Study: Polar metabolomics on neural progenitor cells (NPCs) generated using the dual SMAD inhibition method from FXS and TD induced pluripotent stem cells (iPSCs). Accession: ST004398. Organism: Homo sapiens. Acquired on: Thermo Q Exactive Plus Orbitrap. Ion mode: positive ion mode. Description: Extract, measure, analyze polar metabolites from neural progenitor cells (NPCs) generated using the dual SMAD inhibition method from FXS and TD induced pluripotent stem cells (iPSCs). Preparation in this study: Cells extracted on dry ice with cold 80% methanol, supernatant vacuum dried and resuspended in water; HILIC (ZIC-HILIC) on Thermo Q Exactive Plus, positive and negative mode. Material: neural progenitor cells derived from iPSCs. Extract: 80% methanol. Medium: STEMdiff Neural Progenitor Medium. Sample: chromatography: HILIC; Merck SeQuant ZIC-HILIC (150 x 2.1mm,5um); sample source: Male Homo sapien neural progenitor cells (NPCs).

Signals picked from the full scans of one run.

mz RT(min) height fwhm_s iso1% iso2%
222.920 12.10 8.0e4 39 - -
143.048 12.10 5.0e4 42 - -
417.376 12.10 4.5e4 14 - -
284.294 12.10 4.4e4 33 - -
184.133 12.10 3.7e4 16 - -
281.939 12.13 6.2e4 86 - -
119.040 12.13 2.9e4 10 - -
161.082 12.15 4.2e4 19 - -
262.907 12.17 2.1e5 78 - -
223.954 12.17 1.4e5 66 - -
330.073 12.17 1.4e5 92 - -
303.921 12.17 1.0e5 75 - -
186.912 12.17 9.9e4 30 - -
137.065 12.17 8.8e4 10 - -
187.097 12.17 4.8e4 75 - -
137.984 12.17 4.5e4 37 - -
171.157 12.17 4.2e4 20 - -
182.092 12.17 4.1e4 12 - -
171.076 12.17 3.3e4 22 - -
242.907 12.20 6.8e4 53 - -
96.958 12.20 4.8e4 29 - -
220.925 12.22 2.6e5 76 - -
120.972 12.22 1.0e5 46 - -
302.966 12.22 5.5e4 40 - -
120.056 12.22 5.3e4 68 - -
241.179 12.22 5.3e4 50 - -
153.066 12.22 4.5e4 19 - -
200.164 12.22 4.4e4 17 - -
82.066 12.22 3.9e4 22 - -
128.954 12.25 3.7e5 65 - -
164.930 12.25 3.4e5 73 - -
186.124 12.25 6.1e4 14 - -
212.128 12.25 3.2e4 12 - -
325.160 12.27 2.4e5 22 - -
201.972 12.27 2.4e5 79 - -
180.904 12.27 6.9e4 68 - -
167.081 12.27 6.8e4 152 - -
204.007 12.27 6.5e4 124 - -
139.078 12.27 6.4e4 20 - -
260.997 12.27 5.1e4 12 - -
143.118 12.27 4.9e4 76 - -
186.149 12.27 4.8e4 26 - -
125.060 12.27 4.5e4 16 - -
192.102 12.27 3.5e4 16 - -
217.950 12.29 9.6e4 78 - -
284.888 12.29 3.8e4 23 - -
377.229 12.32 6.3e4 157 - -
181.031 12.32 6.1e4 39 - -
142.142 12.32 4.8e4 14 - -
275.175 12.32 3.4e4 12 - -
138.068 12.34 1.4e5 23 - -
186.944 12.34 9.0e4 36 - -
487.213 12.34 7.1e4 20 - -
234.133 12.34 6.9e4 33 - -
273.189 12.34 6.3e4 65 - -
219.983 12.34 4.7e4 50 - -
227.164 12.34 4.3e4 16 - -
160.076 12.34 4.3e4 12 - -
159.100 12.34 4.0e4 26 - -
222.149 12.34 3.9e4 42 - -
233.149 12.37 1.7e5 24 - -
255.097 12.37 6.3e4 23 - -
201.123 12.37 5.2e4 12 - -
137.065 12.39 1.7e5 23 - -
347.142 12.39 7.0e4 19 - -
251.185 12.39 5.3e4 73 - -
178.097 12.39 4.7e4 24 - -
383.217 12.39 4.0e4 7 - -
400.244 12.39 3.6e4 19 - -
94.066 12.41 1.1e5 42 - -
139.075 12.41 9.2e4 42 - -
126.128 12.41 5.3e4 154 - -
144.077 12.41 5.1e4 52 - -
201.112 12.41 3.2e4 16 - -
200.201 12.44 6.1e4 114 - -
130.123 12.44 5.6e4 32 - -
193.108 12.44 4.6e4 16 - -
198.112 12.46 9.0e4 52 - -
231.069 12.46 6.0e4 7 - -
215.139 12.46 5.0e4 14 - -
475.052 12.46 4.5e4 7 - -
225.148 12.49 3.9e4 9 - -
136.112 12.51 6.7e4 259 - -
107.086 12.51 4.5e4 86 - -
123.117 12.51 4.0e4 10 - -
83.050 12.51 3.7e4 10 - -
257.153 12.53 8.3e4 32 - -
107.071 12.53 6.6e4 155 - -
212.106 12.53 6.1e4 26 - -
436.342 12.53 6.0e4 24 - -
186.149 12.53 5.7e4 44 - -
207.138 12.53 5.4e4 39 - -
129.102 12.56 4.8e5 10 12 -
147.106 12.56 1.2e5 13 - -
382.014 12.56 1.1e5 14 - -
124.112 12.56 5.6e4 54 - -
141.091 12.56 5.4e4 114 - -
389.345 12.56 4.8e4 55 - -
99.044 12.56 4.8e4 43 - -
271.226 12.56 4.8e4 23 - -
